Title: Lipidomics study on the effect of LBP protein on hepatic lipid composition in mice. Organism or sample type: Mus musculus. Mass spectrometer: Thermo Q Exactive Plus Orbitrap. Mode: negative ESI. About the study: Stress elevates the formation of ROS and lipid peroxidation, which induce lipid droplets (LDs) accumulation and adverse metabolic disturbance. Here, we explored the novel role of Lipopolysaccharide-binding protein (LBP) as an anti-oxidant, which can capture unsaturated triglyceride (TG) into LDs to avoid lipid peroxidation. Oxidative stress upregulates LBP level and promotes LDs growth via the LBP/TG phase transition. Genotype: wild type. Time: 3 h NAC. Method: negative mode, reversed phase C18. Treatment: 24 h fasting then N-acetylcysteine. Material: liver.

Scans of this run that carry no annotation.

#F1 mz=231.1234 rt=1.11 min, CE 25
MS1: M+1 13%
(75.0075 7.4)|(231.1233 100.0)

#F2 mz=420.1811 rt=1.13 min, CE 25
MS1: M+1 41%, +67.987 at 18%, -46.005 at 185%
(148.9698 4.3)|(189.0692 10.6)|(215.0824 5.2)|(269.3377 4.7)|(314.1398 4.8)|(374.1751 29.8)|(374.2444 100.0)

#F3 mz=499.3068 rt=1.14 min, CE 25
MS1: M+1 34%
(498.9355 0.9)|(499.1311 0.6)|(499.3057 100.0)|(499.4440 0.6)|(499.4765 0.7)

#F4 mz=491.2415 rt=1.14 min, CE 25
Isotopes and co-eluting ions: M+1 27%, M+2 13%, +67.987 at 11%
(407.2800 100.0)|(491.2420 62.0)

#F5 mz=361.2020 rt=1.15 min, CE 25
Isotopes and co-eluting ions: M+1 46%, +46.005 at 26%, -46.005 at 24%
(78.6770 1.9)|(152.4691 2.0)|(168.0588 3.2)|(222.3828 2.0)|(229.9752 3.5)|(255.6266 2.1)|(361.2024 100.0)

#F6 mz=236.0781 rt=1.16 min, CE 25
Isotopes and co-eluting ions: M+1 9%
(79.9384 33.9)|(87.9241 1.6)|(103.9191 3.1)|(116.0529 3.3)|(124.0062 4.5)|(132.0480 28.1)|(147.0444 1.7)|(164.0709 11.6)|(188.1108 16.9)|(192.0503 1.5)|(204.1067 1.6)|(229.1943 1.7)|(236.0782 100.0)

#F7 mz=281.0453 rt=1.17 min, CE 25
(88.0910 1.2)|(89.0231 1.2)|(112.9846 21.1)|(124.0064 1.8)|(125.0235 1.6)|(128.9589 2.1)|(191.0310 1.4)|(213.1125 2.3)|(217.1093 8.3)|(219.1753 1.4)|(221.0665 2.6)|(229.8422 2.2)|(251.0976 6.0)|(253.0515 6.4)|(263.1656 1.6)|(266.0222 16.7)|(281.0452 100.0)

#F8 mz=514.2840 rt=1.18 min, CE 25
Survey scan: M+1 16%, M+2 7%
(115.9197 0.8)|(301.2080 0.8)|(301.2395 0.6)|(317.2125 0.8)|(447.9667 0.5)|(514.2842 100.0)

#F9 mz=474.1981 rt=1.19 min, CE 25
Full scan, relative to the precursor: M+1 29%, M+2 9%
(111.0807 100.0)|(155.1070 36.5)|(168.0657 59.9)|(179.9733 20.4)|(198.0768 38.9)|(296.9898 19.0)|(372.4503 17.5)|(457.0172 18.1)

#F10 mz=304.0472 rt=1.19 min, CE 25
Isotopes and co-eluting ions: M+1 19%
(79.9384 36.3)|(108.9413 100.0)|(137.0054 8.7)|(148.0215 23.5)|(252.0483 17.9)|(256.0793 12.8)|(268.0247 50.8)|(301.2328 11.9)|(304.0441 53.7)

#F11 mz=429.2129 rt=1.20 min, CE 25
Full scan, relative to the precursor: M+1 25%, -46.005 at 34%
(99.0078 32.5)|(125.1196 14.4)|(135.0305 100.0)|(182.9365 15.7)|(247.0326 14.2)|(301.2275 40.6)|(383.2085 18.3)

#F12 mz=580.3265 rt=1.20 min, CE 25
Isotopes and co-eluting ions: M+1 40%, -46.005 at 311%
(295.2278 100.0)|(445.7892 13.6)|(479.3392 17.8)|(520.3074 90.1)|(580.3271 84.3)

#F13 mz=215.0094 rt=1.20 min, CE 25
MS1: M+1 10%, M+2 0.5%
(214.9607 0.6)|(215.0092 100.0)|(215.0482 0.5)|(215.0583 0.8)|(215.1277 1.0)

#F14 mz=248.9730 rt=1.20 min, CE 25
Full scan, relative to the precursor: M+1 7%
(112.9844 1.6)|(135.0306 0.7)|(151.0251 0.5)|(248.9729 100.0)

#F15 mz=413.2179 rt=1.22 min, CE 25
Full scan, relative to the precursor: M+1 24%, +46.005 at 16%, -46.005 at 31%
(124.8752 10.2)|(171.9519 9.5)|(231.2923 16.2)|(329.2329 73.7)|(413.2171 100.0)

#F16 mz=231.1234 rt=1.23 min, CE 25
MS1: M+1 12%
(75.0075 6.5)|(99.9250 1.2)|(122.0488 0.9)|(187.9416 1.3)|(231.1234 100.0)

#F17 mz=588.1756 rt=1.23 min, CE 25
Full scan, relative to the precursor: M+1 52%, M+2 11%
(100.9330 11.6)|(110.9458 8.8)|(115.9197 89.6)|(144.9091 12.4)|(158.9747 100.0)|(252.9164 7.5)|(301.2083 13.0)|(301.2421 8.5)

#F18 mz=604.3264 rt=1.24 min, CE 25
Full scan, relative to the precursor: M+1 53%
(226.7945 40.2)|(226.8173 17.9)|(301.2178 54.0)|(319.2284 61.7)|(544.3063 100.0)

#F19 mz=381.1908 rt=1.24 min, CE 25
(94.8979 28.7)|(99.9249 31.5)|(115.9192 37.9)|(128.9585 100.0)|(301.2126 28.4)|(311.2720 28.7)|(313.2365 76.3)|(335.2205 49.1)|(338.7430 26.2)

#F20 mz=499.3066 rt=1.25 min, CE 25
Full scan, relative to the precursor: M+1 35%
(499.1335 0.6)|(499.3062 100.0)|(499.4444 0.6)|(499.4792 0.8)

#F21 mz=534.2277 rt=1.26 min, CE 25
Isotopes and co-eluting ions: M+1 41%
(89.9244 14.0)|(110.9542 15.9)|(112.9846 26.3)|(115.9195 100.0)|(128.9582 12.1)|(134.9103 13.8)|(158.9749 78.8)|(227.1532 30.2)|(249.1864 39.2)|(301.2385 16.8)|(312.9191 12.5)|(337.2391 28.7)|(474.2626 32.4)|(488.3095 45.1)

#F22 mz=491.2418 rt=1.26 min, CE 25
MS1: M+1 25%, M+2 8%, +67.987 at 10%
(407.2802 100.0)|(491.2423 50.2)

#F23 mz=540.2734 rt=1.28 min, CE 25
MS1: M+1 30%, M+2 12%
(142.0763 10.5)|(161.1313 12.9)|(196.0384 19.0)|(214.0487 32.7)|(281.2273 35.7)|(301.2155 15.0)|(325.2173 18.5)|(343.2276 99.9)|(540.2695 100.0)

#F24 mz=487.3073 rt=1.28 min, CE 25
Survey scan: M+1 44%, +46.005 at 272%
(110.9449 5.1)|(180.9033 7.0)|(294.9503 5.3)|(301.2191 17.0)|(443.3175 12.2)|(487.3104 100.0)

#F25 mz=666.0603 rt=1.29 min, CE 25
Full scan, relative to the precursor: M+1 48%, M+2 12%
(166.5103 1.2)|(666.0599 100.0)

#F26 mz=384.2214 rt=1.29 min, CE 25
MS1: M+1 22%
(96.0532 1.4)|(96.0593 0.8)|(114.0868 0.6)|(234.0916 0.6)|(301.2385 0.7)|(384.2215 100.0)

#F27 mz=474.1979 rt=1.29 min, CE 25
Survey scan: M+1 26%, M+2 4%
(111.0805 100.0)|(155.1071 34.8)|(168.0658 60.5)|(198.0764 47.5)|(249.1848 39.5)|(369.3790 17.4)

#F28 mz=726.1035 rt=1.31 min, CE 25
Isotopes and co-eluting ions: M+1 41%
(114.0708 3.9)|(301.2099 4.5)|(301.2433 4.2)|(398.2443 4.2)|(726.1039 100.0)

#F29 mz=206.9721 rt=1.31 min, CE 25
(77.0993 6.3)|(106.9566 6.4)|(118.9920 23.0)|(121.0281 14.8)|(161.0441 10.0)|(162.9819 100.0)|(163.0386 8.2)|(163.0746 10.3)|(163.1115 13.5)|(206.9717 47.0)

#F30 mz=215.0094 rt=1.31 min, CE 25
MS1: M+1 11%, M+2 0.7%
(214.9598 0.8)|(215.0094 100.0)|(215.0483 0.7)|(215.0572 0.5)|(215.1272 0.8)
